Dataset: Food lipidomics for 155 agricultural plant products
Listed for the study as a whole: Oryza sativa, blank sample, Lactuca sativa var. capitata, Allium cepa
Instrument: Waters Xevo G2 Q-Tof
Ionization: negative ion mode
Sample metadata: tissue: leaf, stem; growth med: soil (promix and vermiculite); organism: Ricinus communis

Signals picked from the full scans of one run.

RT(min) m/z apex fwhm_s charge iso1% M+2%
1.27 633.0811 6.4e2 1 - - -
1.27 787.0996 2.8e2 2 - - -
1.28 635.0870 8.0e2 2 1 21 -
1.28 187.8598 4.5e2 1 - - -
1.28 311.1655 3.4e2 4 - - -
1.29 631.0572 3.0e2 4 - - -
1.29 197.8122 2.7e2 4 - - -
1.29 300.9968 2.2e2 3 - - -
1.29 206.9711 2.1e2 5 - - -
1.29 141.8672 2.9e2 4 - - -
1.30 322.7178 5.4e2 6 - - -
1.30 723.3663 1.9e2 4 - - -
1.31 130.0406 2.6e2 2 - - -
1.31 178.9767 2.6e2 2 - - -
1.32 100.9310 3.4e2 2 - - -
1.32 199.8048 5.1e2 2 - - -
1.32 195.8129 2.8e2 5 - - -
1.32 223.8422 2.0e2 6 - - -
1.33 787.1028 4.4e2 2 - - -
1.33 303.9357 3.1e2 2 - - -
1.33 107.0256 2.8e2 3 - - -
1.33 255.8218 3.6e2 2 - - -
1.33 134.8644 2.9e2 2 - - -
1.33 158.9752 2.4e2 5 - - -
1.34 633.0559 3.2e2 2 - - -
1.35 189.8575 2.1e2 3 - - -
1.36 162.8368 5.0e2 2 - - -
1.36 631.0608 2.7e2 3 - - -
1.36 259.8164 2.5e2 1 - - -
1.36 160.8405 5.1e2 3 - - -
1.36 320.7106 4.3e2 2 - - -
1.36 100.9334 3.6e2 2 - - -
1.36 130.0384 2.3e2 1 - - -
1.36 318.7161 1.9e2 4 - - -
1.37 197.8068 4.5e2 4 - - -
1.37 199.8057 4.1e2 1 - - -
1.37 132.8677 2.6e2 5 - - -
1.37 106.0376 3.6e2 2 - - -
1.38 144.8809 4.0e2 2 - - -
1.39 263.8867 2.5e2 5 - - -
1.39 210.9494 5.7e2 8 - - -
1.39 141.8634 6.1e2 3 - - -
1.39 483.0765 2.4e2 3 - - -
1.39 297.8692 2.3e2 6 - - -
1.40 322.7119 6.6e2 2 - - -
1.40 299.1982 2.1e2 4 - - -
1.40 631.0622 4.2e2 5 - - -
1.40 261.8934 3.0e2 2 - - -
1.41 100.9348 4.4e2 3 - - -
1.41 158.9719 2.7e2 3 - - -
1.42 633.0658 3.9e2 6 - - -
1.42 106.0415 3.0e2 2 - - -
1.43 100.9317 4.6e2 2 - - -
1.44 322.7160 5.2e2 3 - - -
1.44 320.7164 4.1e2 1 - - -
1.44 160.8426 3.9e2 2 - - -
1.45 195.8103 5.3e2 5 - - -
1.45 134.8625 3.7e2 2 - - -
1.46 257.8201 4.8e2 2 - - -
1.46 300.9974 4.5e2 2 - - -
1.46 121.0392 3.6e2 1 - - -
1.47 483.0846 3.6e2 6 - - -
1.47 187.8621 3.3e2 2 - - -
1.47 142.8831 3.7e2 5 - - -
1.47 293.1815 3.7e2 2 - - -
1.47 206.9703 2.6e2 3 - - -
1.47 299.8676 2.5e2 2 - - -
1.47 560.3112 3.7e2 2 - - -
1.48 261.8921 5.6e2 2 - - -
1.48 160.8423 4.4e2 1 - - -
1.48 633.0779 3.7e2 3 - - -
1.48 162.8395 3.0e2 3 - - -
1.48 787.0936 3.5e2 3 - - -
1.49 605.0714 1.9e2 2 - - -
1.49 576.3060 2.4e2 3 - - -
1.50 513.3072 4.5e2 1 - - -
1.50 132.8644 3.0e2 3 - - -
1.50 189.8587 2.4e2 3 - - -
1.50 125.8711 2.0e2 2 - - -
1.51 635.0899 6.8e2 6 1 52 -
1.51 197.8067 6.1e2 7 - - -
1.51 123.0567 2.2e2 3 - - -
1.51 549.2898 3.6e2 4 1 49 -
1.52 320.7177 4.5e2 3 - - -
1.52 187.8617 4.0e2 3 - - -
1.52 158.9708 3.1e2 2 - - -
1.52 318.7200 2.8e2 1 - - -
1.52 206.9747 2.4e2 4 - - -
1.53 560.3033 4.9e2 3 - - -
1.53 144.8811 4.1e2 6 - - -
1.53 158.9820 2.3e2 3 - - -
1.53 100.9329 5.1e2 7 - - -
1.53 121.0424 2.3e2 4 - - -
1.54 107.0193 2.6e2 2 - - -
1.54 162.8353 6.5e2 1 - - -
1.54 325.1844 5.8e2 3 - - -
1.55 483.0778 3.2e2 4 - - -
1.56 256.9531 2.2e2 2 - - -
1.57 261.8921 4.3e2 4 - - -
1.57 141.8675 2.8e2 6 - - -
1.58 633.0684 5.5e2 6 - - -
1.58 666.0602 3.0e2 2 - - -
1.59 263.8848 2.8e2 1 - - -
1.59 259.8107 2.6e2 5 - - -
1.59 180.8368 8.6e2 2 - - -
1.59 210.9443 2.6e2 3 - - -
1.60 162.8399 4.8e2 3 - - -
1.60 635.1007 5.7e2 5 - - -
1.60 564.3242 3.2e2 3 - - -
1.60 801.0848 2.2e2 4 - - -
1.61 483.0756 2.7e2 3 - - -
1.61 322.7116 5.2e2 3 - - -
1.61 635.0904 4.5e2 2 - - -
1.61 189.8598 3.4e2 2 - - -
1.61 257.8218 8.3e2 4 - - -
1.61 144.8808 3.8e2 3 - - -
1.61 178.9776 2.5e2 4 - - -
1.61 476.2829 2.2e2 2 - - -
1.62 160.8398 5.0e2 2 - - -
1.62 299.2008 2.9e2 1 - - -
1.62 560.3197 2.2e2 1 - - -
1.62 303.9377 2.8e2 3 - - -
1.63 252.9950 2.3e2 2 - - -
1.64 297.8674 2.0e2 2 - - -
1.64 299.8664 4.0e2 2 - - -
1.64 158.9752 2.4e2 1 - - -
1.65 148.0487 2.4e2 2 - - -
1.65 257.8160 5.9e2 3 - - -
1.66 144.8762 6.4e2 3 - - -
1.66 476.2785 3.3e2 2 - - -
1.67 255.8231 5.7e2 3 - - -
1.67 605.0791 3.7e2 2 - - -
1.68 195.8101 6.2e2 1 - - -
1.68 160.8395 3.1e2 3 - - -
1.68 633.0677 7.0e2 2 - - -
1.68 324.7095 2.3e2 5 - - -
1.69 483.2658 8.0e2 3 - - -
1.69 739.4055 3.7e2 1 - - -
1.69 920.5187 2.8e2 2 - - -
1.69 631.0457 2.7e2 3 - - -
1.69 341.1064 2.1e2 2 - - -
1.69 261.8905 5.4e2 5 - - -
1.69 320.7161 4.8e2 7 - - -
1.70 299.8650 4.6e2 3 - - -
1.70 564.3394 4.5e2 3 - - -
1.71 223.8367 3.4e2 2 - - -
1.72 107.0217 4.9e2 2 - - -
1.72 121.0381 4.5e2 3 - - -
1.72 255.8204 5.1e2 3 - - -
1.73 324.7129 3.2e2 3 - - -
1.73 322.7150 4.7e2 5 - - -
1.73 119.0291 3.8e2 2 - - -
1.73 303.9394 3.6e2 3 - - -
1.73 295.2323 2.4e2 2 - - -
1.73 143.8650 2.2e2 3 - - -
1.73 210.9520 2.0e2 3 - - -
1.74 195.8103 7.3e2 6 - - -
1.74 633.0658 5.7e2 2 - - -
1.74 199.8071 3.9e2 2 - - -
1.74 187.8627 2.5e2 2 - - -
1.75 197.8071 8.0e2 5 - - -
1.75 160.8405 3.8e2 3 - - -
1.75 162.8383 4.4e2 5 - - -
1.75 263.8940 4.3e2 2 - - -
1.75 476.2775 3.6e2 2 - - -
1.75 142.8831 2.9e2 3 - - -
1.76 257.8178 6.4e2 1 - - -
1.76 920.5408 2.1e2 3 - - -
1.76 297.8677 3.4e2 2 - - -
1.76 259.8120 2.6e2 3 - - -
1.77 605.0775 2.2e2 3 - - -
1.77 339.2007 7.5e2 3 - - -
1.77 261.8968 6.0e2 3 - - -
1.77 919.5254 2.8e2 3 - - -
1.77 109.0416 5.5e2 6 - - -
1.77 631.0588 3.0e2 5 - - -
1.79 199.8021 2.6e2 3 - - -
1.79 263.8862 2.4e2 3 - - -
1.80 107.0252 3.3e2 3 - - -
1.80 158.9759 3.2e2 5 - - -
1.80 136.0489 2.9e2 2 - - -
1.82 187.8619 3.4e2 3 - - -
1.82 223.8424 2.9e2 2 - - -
1.82 137.0090 2.6e2 3 - - -
1.83 635.0991 2.6e2 2 - - -
1.84 255.8240 7.0e2 8 - - -
1.84 483.0782 2.9e2 5 - - -
1.85 320.7133 7.4e2 2 - - -
1.85 144.8787 7.0e2 1 - - -
1.85 158.9717 3.3e2 2 - - -
1.85 299.0019 2.0e2 4 - - -
1.86 199.8042 2.9e2 2 - - -
1.86 303.9456 3.2e2 3 - - -
1.86 297.8696 2.4e2 2 - - -
1.86 164.8359 2.0e2 3 - - -
1.87 195.8084 5.6e2 3 - - -
1.87 263.8918 4.5e2 3 - - -
1.87 787.0979 2.4e2 2 - - -
1.87 299.1992 2.2e2 1 - - -
1.87 631.0561 2.8e2 1 - - -
